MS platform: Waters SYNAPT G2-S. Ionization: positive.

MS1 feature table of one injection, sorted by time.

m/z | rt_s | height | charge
281.8575 | 1047 | 2.5e2 | -
408.8261 | 1050 | 5.6e2 | -
361.8200 | 1050 | 3.2e2 | -
541.7232 | 1050 | 2.8e2 | -
365.1037 | 1055 | 6.8e2 | -
385.7986 | 1055 | 5.8e2 | -
311.8598 | 1055 | 4.5e2 | -
410.7962 | 1055 | 3.6e2 | -
479.7495 | 1055 | 2.6e2 | -
282.9023 | 1059 | 6.9e2 | -
367.8383 | 1059 | 5.9e2 | -
362.9229 | 1059 | 4.9e2 | -
325.8311 | 1059 | 4.5e2 | -
308.8570 | 1059 | 4.2e2 | -
375.8172 | 1059 | 3.3e2 | -
424.7982 | 1059 | 3.1e2 | -
411.7525 | 1059 | 2.8e2 | -
370.8743 | 1059 | 2.6e2 | -
295.8390 | 1063 | 7.2e2 | -
363.8589 | 1063 | 6.2e2 | -
334.8166 | 1063 | 5.2e2 | -
340.8064 | 1063 | 4.2e2 | -
370.8220 | 1063 | 3.6e2 | -
328.8757 | 1063 | 2.9e2 | -
262.9212 | 1067 | 6.0e2 | -
331.8410 | 1067 | 5.6e2 | -
433.8013 | 1067 | 5.5e2 | -
325.8414 | 1067 | 5.5e2 | -
431.8040 | 1067 | 4.8e2 | -
345.8564 | 1067 | 4.8e2 | -
348.8824 | 1067 | 4.6e2 | -
304.8924 | 1067 | 4.2e2 | -
234.8618 | 1067 | 3.8e2 | -
448.8094 | 1067 | 2.6e2 | -
321.8801 | 1067 | 2.4e2 | -
360.8848 | 1072 | 7.5e2 | -
389.8064 | 1072 | 5.6e2 | -
441.7860 | 1072 | 3.8e2 | -
246.8603 | 1072 | 3.3e2 | -
409.8269 | 1072 | 2.9e2 | -
